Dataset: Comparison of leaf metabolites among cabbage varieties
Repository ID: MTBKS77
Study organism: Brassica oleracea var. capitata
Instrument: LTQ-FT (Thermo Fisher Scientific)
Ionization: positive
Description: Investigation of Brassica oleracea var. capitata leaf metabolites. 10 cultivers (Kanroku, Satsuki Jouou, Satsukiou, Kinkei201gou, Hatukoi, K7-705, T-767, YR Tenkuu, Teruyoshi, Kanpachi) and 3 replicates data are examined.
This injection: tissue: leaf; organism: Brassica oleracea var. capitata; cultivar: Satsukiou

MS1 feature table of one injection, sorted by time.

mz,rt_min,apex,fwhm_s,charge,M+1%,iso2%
381.069,6.55,4.9e4,23,-,-,-
965.329,6.55,3.9e4,7,-,-,-
986.259,6.55,2.5e4,7,-,-,-
383.077,6.55,2.4e4,25,-,-,-
360.156,6.55,2.2e4,22,-,-,-
462.181,6.55,2.0e4,21,-,-,-
981.975,6.55,1.8e4,13,-,-,-
441.100,6.55,1.4e4,26,-,-,-
623.189,6.55,1.2e4,9,-,-,-
380.022,6.55,1.0e4,17,-,-,-
377.041,6.58,4.6e4,8,-,-,-
475.176,6.58,3.6e4,13,-,-,-
379.038,6.58,3.4e4,25,-,-,-
476.161,6.58,3.0e4,31,-,-,-
249.206,6.58,2.4e4,24,-,-,-
677.152,6.58,1.8e4,9,-,-,-
242.086,6.64,4.1e4,12,-,-,-
1139.652,6.64,4.1e4,19,-,-,-
266.232,6.64,1.5e4,11,-,-,-
441.110,6.68,2.7e4,7,-,-,-
611.287,6.68,2.6e4,22,-,-,-
810.398,6.68,2.5e4,12,2,65,-
263.014,6.71,4.1e4,14,-,-,-
225.060,6.71,2.8e4,7,-,-,-
376.042,6.71,2.6e4,32,-,-,-
263.011,6.71,2.4e4,14,-,-,-
609.292,6.71,2.4e4,22,-,-,-
811.918,6.71,1.7e4,10,-,-,-
236.183,6.73,3.6e4,6,-,-,-
1119.725,6.73,3.3e4,12,-,-,-
147.076,6.73,3.2e4,19,-,-,-
242.077,6.73,3.1e4,5,-,-,-
487.069,6.73,1.5e4,8,-,-,-
1140.654,6.76,3.4e4,16,-,-,-
242.083,6.76,1.9e4,10,-,-,-
810.373,6.79,2.2e4,19,2,69,-
609.302,6.79,1.4e4,16,-,-,-
242.089,6.79,1.3e4,8,-,-,-
236.183,6.81,2.0e4,15,-,-,-
198.185,6.81,7.9e3,10,-,-,-
381.035,6.95,2.3e4,23,-,-,-
1219.775,6.98,3.0e4,13,-,-,-
147.076,7.07,2.6e4,11,-,-,-
251.069,7.07,1.9e4,14,-,-,-
249.205,7.09,2.7e4,11,-,-,-
235.179,7.14,4.7e4,73,-,-,-
810.900,7.14,3.7e4,50,-,-,-
360.150,7.14,3.2e4,11,-,-,-
810.436,7.14,1.8e4,37,-,-,-
380.023,7.14,1.6e4,47,-,-,-
379.038,7.22,4.2e4,8,-,-,-
1123.675,7.22,1.6e4,27,-,-,-
325.112,7.25,1.6e4,37,-,-,-
376.020,7.25,6.6e3,13,-,-,-
1139.649,7.28,3.1e4,27,1,74,-
1101.620,7.28,1.5e4,27,-,-,-
308.091,7.31,4.2e4,19,-,-,-
249.206,7.31,2.1e4,21,-,-,-
380.041,7.31,7.5e3,39,-,-,-
360.149,7.35,4.5e4,12,-,-,-
266.232,7.35,3.1e4,13,-,-,-
359.747,7.35,1.6e4,17,-,-,-
610.210,7.35,1.4e4,24,-,-,-
269.810,7.35,1.3e4,17,-,-,-
811.401,7.38,2.3e4,44,-,-,-
198.097,7.38,1.3e4,14,-,-,-
378.026,7.42,4.7e4,145,-,-,-
811.917,7.42,2.8e4,37,-,-,-
147.076,7.42,2.4e4,18,-,-,-
235.182,7.42,2.0e4,8,-,-,-
381.079,7.42,1.8e4,16,-,-,-
1118.642,7.45,1.3e4,26,-,-,-
1102.624,7.45,1.1e4,42,-,-,-
410.037,7.48,9.7e3,14,-,-,-
539.629,7.51,1.7e4,14,-,-,-
150.058,7.51,1.4e4,10,-,-,-
810.937,7.51,1.2e4,42,-,-,-
195.087,7.51,9.1e3,22,-,-,-
641.270,7.54,1.3e4,52,-,-,-
360.150,7.59,4.4e4,27,-,-,-
236.184,7.59,3.0e4,22,-,-,-
150.058,7.59,2.7e4,14,-,-,-
159.113,7.59,1.9e4,15,-,-,-
230.990,7.62,1.7e4,7,-,-,-
377.032,7.62,1.2e4,58,-,-,-
1119.642,7.62,9.6e3,20,-,-,-
266.232,7.65,3.6e4,40,-,-,-
210.061,7.65,2.8e4,9,-,-,-
360.141,7.65,8.0e3,26,-,-,-
811.439,7.68,5.8e3,13,-,-,-
379.038,7.71,4.4e4,56,-,-,-
1120.727,7.71,2.2e4,43,-,-,-
242.087,7.71,1.3e4,41,-,-,-
223.429,7.71,8.9e3,11,-,-,-
1102.739,7.71,5.8e3,18,-,-,-
235.176,7.74,2.9e4,114,-,-,-
308.091,7.74,2.8e4,30,-,-,-
427.016,7.74,1.5e4,30,-,-,-
382.028,7.74,1.5e4,22,-,-,-
619.043,7.74,1.4e4,39,-,-,-
376.046,7.74,1.1e4,290,-,-,-
1146.754,7.74,1.0e4,9,-,-,-
906.428,7.77,1.5e4,67,-,-,-
391.283,7.77,1.2e4,8,-,-,-
426.009,7.77,6.5e3,19,-,-,-
618.035,7.82,9.5e3,16,-,-,-
609.232,7.82,5.7e3,30,-,-,-
409.019,7.84,1.4e4,8,-,-,-
402.087,7.87,3.7e4,11,-,-,-
906.929,7.87,1.6e4,31,-,-,-
552.177,7.87,9.6e3,30,-,-,-
1104.703,7.87,9.5e3,15,-,-,-
437.972,7.90,3.4e4,15,-,-,-
236.184,7.90,3.0e4,19,-,-,-
438.980,7.90,2.8e4,20,-,-,-
378.039,7.90,2.8e4,103,-,-,-
147.076,7.90,1.2e4,11,-,-,-
249.206,7.93,1.9e4,5,-,-,-
423.017,7.93,1.5e4,11,-,-,-
382.029,7.93,1.4e4,19,-,-,-
325.113,7.93,1.2e4,11,-,-,-
234.060,7.93,1.1e4,10,-,-,-
308.000,7.93,7.2e3,8,-,-,-
409.019,7.96,2.1e4,19,-,-,-
391.284,7.96,1.0e4,49,-,-,-
230.990,7.98,4.3e4,38,-,-,-
380.022,7.98,1.4e4,91,-,-,-
437.972,8.03,3.3e4,31,-,-,-
294.264,8.03,7.0e3,25,-,-,-
1123.676,8.03,6.5e3,15,-,-,-
907.429,8.06,1.3e4,30,-,-,-
610.296,8.06,1.3e4,23,-,-,-
329.006,8.06,9.5e3,32,-,-,-
210.058,8.09,1.7e4,32,-,-,-
309.997,8.09,1.0e4,70,-,-,-
195.087,8.12,9.4e3,15,-,-,-
366.284,8.15,5.9e3,25,-,-,-
382.029,8.18,1.4e4,15,-,-,-
1002.441,8.21,7.0e3,13,-,-,-
438.980,8.25,2.6e4,23,-,-,-
441.065,8.25,2.0e4,20,-,-,-
409.019,8.25,1.9e4,16,-,-,-
611.277,8.25,6.5e3,8,-,-,-
249.206,8.28,2.2e4,31,-,-,-
310.113,8.31,2.2e4,31,-,-,-
381.035,8.31,1.6e4,7,-,-,-
366.285,8.31,1.1e4,17,-,-,-
234.061,8.34,8.0e3,9,-,-,-
223.428,8.34,6.9e3,16,-,-,-
377.068,8.37,6.5e3,16,-,-,-
437.960,8.37,5.7e3,24,-,-,-
610.273,8.40,1.3e4,63,-,-,-
810.453,8.40,5.7e3,23,-,-,-
540.612,8.43,3.2e4,19,-,-,-
424.039,8.43,1.7e4,37,-,-,-
308.000,8.43,1.2e4,25,-,-,-
379.967,8.43,1.0e4,28,-,-,-
1218.775,8.43,9.5e3,18,-,-,-
344.083,8.43,8.6e3,28,-,-,-
207.159,8.43,7.8e3,18,-,-,-
379.038,8.47,4.1e4,133,-,-,-
539.627,8.47,1.2e4,56,-,-,-
198.185,8.47,9.1e3,21,-,-,-
159.113,8.50,3.1e4,45,-,-,-
266.232,8.50,2.8e4,8,-,-,-
381.035,8.50,1.8e4,10,-,-,-
382.029,8.50,1.0e4,15,-,-,-
541.281,8.50,9.3e3,45,-,-,-
310.113,8.53,1.2e4,20,-,-,-
1102.620,8.53,8.7e3,16,-,-,-
811.918,8.56,2.1e4,37,-,-,-
324.207,8.56,9.5e3,37,-,-,-
249.206,8.59,2.3e4,11,-,-,-
469.352,8.59,1.5e4,10,-,-,-
539.619,8.59,1.2e4,21,-,-,-
159.113,8.63,3.4e4,22,-,-,-
210.061,8.63,3.2e4,10,-,-,-
612.207,8.63,1.8e4,94,-,-,-
381.035,8.63,1.5e4,16,-,-,-
541.118,8.63,1.3e4,21,-,-,-
308.084,8.63,8.4e3,51,-,-,-
198.185,8.63,7.8e3,14,-,-,-
359.744,8.63,7.6e3,22,-,-,-
612.289,8.63,7.0e3,63,-,-,-
811.439,8.63,6.2e3,17,-,-,-
224.185,8.66,1.1e4,58,-,-,-
269.810,8.70,8.2e3,22,-,-,-
441.066,8.74,3.8e4,43,-,-,-
266.232,8.74,3.3e4,23,-,-,-
441.054,8.77,6.4e3,28,-,-,-
377.041,8.80,4.7e4,12,-,-,-
607.264,8.80,7.9e3,32,-,-,-
308.091,8.86,3.6e4,55,-,-,-
409.019,8.86,8.0e3,16,-,-,-
249.206,8.89,2.1e4,33,-,-,-
266.232,8.94,3.8e4,86,-,-,-
324.207,8.94,1.0e4,12,-,-,-
198.185,8.97,1.0e4,24,-,-,-
382.029,9.00,1.4e4,14,-,-,-
359.754,9.00,8.2e3,14,-,-,-
377.068,9.03,1.5e4,30,-,-,-
171.076,9.03,1.4e4,9,-,-,-
380.036,9.03,1.1e4,28,-,-,-
224.185,9.09,9.0e3,20,-,-,-
1123.676,9.12,1.6e4,74,1,78,-
810.452,9.12,6.2e3,32,-,-,-
551.852,9.17,1.1e4,11,-,-,-
539.619,9.17,9.9e3,50,-,-,-
379.029,9.21,8.4e3,54,-,-,-
309.997,9.21,7.9e3,33,-,-,-
811.902,9.21,6.6e3,35,-,-,-
171.076,9.27,2.3e4,26,-,-,-
308.000,9.27,8.6e3,42,-,-,-
469.353,9.30,2.2e4,39,-,-,-
818.412,9.30,1.7e4,14,-,-,-
224.185,9.30,1.3e4,12,-,-,-
195.087,9.30,8.9e3,82,-,-,-
360.150,9.30,7.6e3,47,-,-,-
381.035,9.33,1.8e4,23,-,-,-
294.264,9.33,9.6e3,21,-,-,-
159.113,9.33,8.4e3,27,-,-,-
267.236,9.33,6.4e3,37,-,-,-
382.029,9.36,1.4e4,14,-,-,-
626.278,9.36,7.5e3,31,-,-,-
811.376,9.41,1.4e4,119,-,-,-
223.432,9.41,6.7e3,14,-,-,-
223.428,9.41,6.4e3,39,-,-,-
207.159,9.41,6.1e3,36,-,-,-
235.176,9.44,2.3e4,8,-,-,-
249.206,9.44,1.7e4,22,-,-,-
811.400,9.53,1.8e4,25,-,-,-
210.061,9.53,1.7e4,23,-,-,-
469.353,9.57,2.4e4,21,-,-,-
381.035,9.60,1.3e4,22,-,-,-
470.356,9.60,1.3e4,15,-,-,-
249.205,9.65,1.7e4,9,-,-,-
171.076,9.68,8.7e3,11,-,-,-
810.453,9.68,6.1e3,31,-,-,-
610.210,9.72,1.2e4,59,-,-,-
1146.752,9.75,1.5e4,44,-,-,-
657.265,9.75,5.8e3,15,-,-,-
391.284,9.78,1.1e4,11,-,-,-
171.076,9.78,1.1e4,26,-,-,-
382.029,9.78,1.0e4,29,-,-,-
1104.704,9.78,5.7e3,22,-,-,-
224.185,9.81,1.1e4,26,-,-,-
469.353,9.86,3.1e4,23,-,-,-
551.351,9.86,1.7e4,15,-,-,-
610.274,9.86,1.3e4,37,-,-,-
811.904,9.86,9.7e3,20,-,-,-
235.183,9.96,1.8e4,8,-,-,-
381.035,9.96,1.6e4,26,-,-,-
1147.755,9.96,1.1e4,37,-,-,-
382.029,9.96,1.1e4,15,-,-,-
470.357,9.96,1.1e4,24,-,-,-
309.997,9.96,9.6e3,15,-,-,-
607.265,9.96,7.0e3,38,-,-,-
391.284,10.00,1.1e4,14,-,-,-
308.000,10.00,1.0e4,28,-,-,-
819.414,10.00,7.3e3,24,-,-,-
1495.837,10.03,2.2e4,14,-,-,-
753.065,10.03,1.3e4,31,-,-,-
195.087,10.03,9.4e3,66,-,-,-
1121.731,10.03,8.2e3,32,-,-,-
198.185,10.05,1.5e4,18,-,-,-
810.954,10.05,5.8e3,54,-,-,-
377.059,10.09,2.8e4,11,-,-,-
249.206,10.09,1.9e4,39,-,-,-
378.071,10.09,1.4e4,6,-,-,-
1119.647,10.09,7.0e3,100,-,-,-
230.990,10.21,2.0e4,7,-,-,-
907.431,10.21,1.1e4,25,-,-,-
540.946,10.24,2.6e4,16,-,-,-
249.206,10.24,1.6e4,61,-,-,-
322.077,10.24,1.3e4,11,-,-,-
162.076,10.24,1.3e4,11,-,-,-
599.057,10.24,1.3e4,13,-,-,-
171.076,10.24,1.1e4,9,-,-,-
193.034,10.24,8.8e3,8,-,-,-
409.008,10.24,6.4e3,21,-,-,-
438.980,10.27,5.0e4,17,-,-,-
381.035,10.27,2.0e4,20,-,-,-
906.428,10.27,1.7e4,20,2,96,-
382.029,10.27,1.3e4,9,-,-,-
801.308,10.27,1.2e4,19,-,-,-
437.960,10.27,6.2e3,17,-,-,-
210.057,10.31,4.2e4,13,-,-,-
631.007,10.31,1.9e4,11,-,-,-
402.083,10.31,1.7e4,15,-,-,-
786.142,10.31,1.5e4,9,-,-,-
402.077,10.31,1.4e4,13,-,-,-
385.061,10.31,1.1e4,8,-,-,-
324.207,10.31,1.0e4,23,-,-,-
611.277,10.31,5.4e3,15,-,-,-
230.990,10.34,1.9e4,13,-,-,-
601.045,10.34,9.6e3,13,-,-,-
1104.703,10.34,7.2e3,18,-,-,-
404.034,10.34,7.1e3,10,-,-,-
198.185,10.43,8.6e3,25,-,-,-
379.038,10.46,4.1e4,35,-,-,-
382.029,10.46,1.1e4,10,-,-,-
308.091,10.46,9.3e3,16,-,-,-
1118.644,10.46,8.0e3,101,1,68,-
329.006,10.46,7.8e3,17,-,-,-
469.353,10.49,1.8e4,8,-,-,-
269.812,10.49,7.2e3,16,-,-,-
224.185,10.57,1.2e4,24,-,-,-
324.206,10.60,8.5e3,10,-,-,-
309.997,10.60,8.3e3,34,-,-,-
610.273,10.63,1.2e4,46,-,-,-
810.955,10.63,5.8e3,37,-,-,-
539.616,10.66,1.0e4,11,-,-,-
359.751,10.66,7.6e3,8,-,-,-
470.356,10.70,1.4e4,19,-,-,-
308.000,10.70,9.6e3,27,-,-,-
171.076,10.73,2.6e4,9,-,-,-
640.285,10.73,5.7e3,48,-,-,-
224.185,10.78,1.5e4,16,-,-,-
198.185,10.78,9.9e3,50,-,-,-
324.206,10.78,9.4e3,12,-,-,-
811.900,10.78,8.2e3,27,-,-,-
308.091,10.78,6.4e3,27,-,-,-
377.041,10.81,5.0e4,128,-,-,-
1121.730,10.81,7.3e3,39,-,-,-
236.184,10.84,3.2e4,114,-,-,-
378.039,10.84,2.6e4,195,-,-,-
259.091,10.84,2.0e4,13,-,-,-
171.074,10.84,1.3e4,13,-,-,-
332.126,10.84,8.1e3,12,-,-,-
610.305,10.84,6.8e3,32,-,-,-
1123.675,10.87,1.8e4,50,-,-,-
259.088,10.87,1.5e4,10,-,-,-
182.080,10.87,8.5e3,8,-,-,-
195.087,10.87,8.3e3,29,-,-,-
171.077,10.90,9.5e3,12,-,-,-
1118.762,10.90,5.7e3,35,-,-,-
171.076,10.95,4.3e4,12,-,-,-
309.997,10.95,8.8e3,25,-,-,-
657.265,10.95,7.3e3,14,-,-,-
607.264,10.95,7.2e3,59,-,-,-
224.185,11.01,9.3e3,11,-,-,-
539.607,11.01,7.9e3,15,-,-,-
469.353,11.08,3.4e4,34,-,-,-
1139.651,11.08,1.2e4,55,-,-,-
195.087,11.08,7.4e3,24,-,-,-
166.072,11.11,5.4e3,14,-,-,-
324.207,11.14,9.8e3,23,-,-,-
379.038,11.19,3.8e4,24,-,-,-
182.081,11.19,1.2e4,20,-,-,-
223.107,11.22,1.1e4,14,-,-,-
1101.735,11.22,8.6e3,32,-,-,-
308.269,11.22,5.4e3,25,-,-,-
235.183,11.25,1.7e4,6,-,-,-
307.081,11.29,2.3e4,14,-,-,-
307.077,11.29,1.4e4,14,-,-,-
324.207,11.29,1.1e4,6,-,-,-
224.185,11.29,1.1e4,18,-,-,-
308.091,11.29,1.0e4,23,-,-,-
613.211,11.29,9.1e3,67,-,-,-
498.197,11.29,8.2e3,11,-,-,-
611.214,11.29,5.9e3,35,-,-,-
334.149,11.32,1.4e4,9,-,-,-
811.401,11.32,1.4e4,21,-,-,-
391.284,11.32,1.0e4,71,-,-,-
470.357,11.35,2.0e4,37,-,-,-
382.029,11.38,1.3e4,70,-,-,-
613.135,11.38,6.0e3,22,-,-,-
377.041,11.43,4.9e4,51,-,-,-
379.038,11.52,3.5e4,24,1,15,-
540.946,11.52,2.5e4,73,-,-,-
470.356,11.52,1.7e4,30,-,-,-
1124.679,11.52,1.1e4,26,-,-,-
359.752,11.52,7.5e3,37,-,-,-
274.006,11.52,7.4e3,25,-,-,-
235.183,11.52,6.5e3,22,-,-,-
540.594,11.56,5.6e3,40,-,-,-
198.185,11.59,1.0e4,23,-,-,-
812.419,11.59,9.4e3,22,-,-,-
810.436,11.62,1.1e4,92,-,-,-
309.997,11.62,7.7e3,40,-,-,-
611.277,11.62,5.7e3,24,-,-,-
182.081,11.67,2.4e4,25,-,-,-
173.126,11.67,1.9e4,11,-,-,-
223.108,11.70,2.0e4,25,-,-,-
249.206,11.73,1.7e4,42,-,-,-
132.102,11.76,2.0e4,17,-,-,-
182.081,11.76,1.8e4,22,-,-,-
811.877,11.76,6.8e3,26,-,-,-
1233.792,11.78,1.9e4,20,-,-,-
224.185,11.84,1.1e4,32,-,-,-
377.032,11.84,1.0e4,53,-,-,-
266.232,11.89,2.3e4,16,-,-,-
540.612,11.93,3.1e4,103,-,-,-
641.270,11.93,9.4e3,30,-,-,-
612.207,11.96,3.1e4,16,-,-,-
610.210,11.96,1.5e4,94,-,-,-
753.065,11.99,1.5e4,14,-,-,-
174.130,12.02,2.0e4,8,-,-,-
380.300,12.05,3.8e4,6,-,-,-
380.022,12.05,1.4e4,181,-,-,-
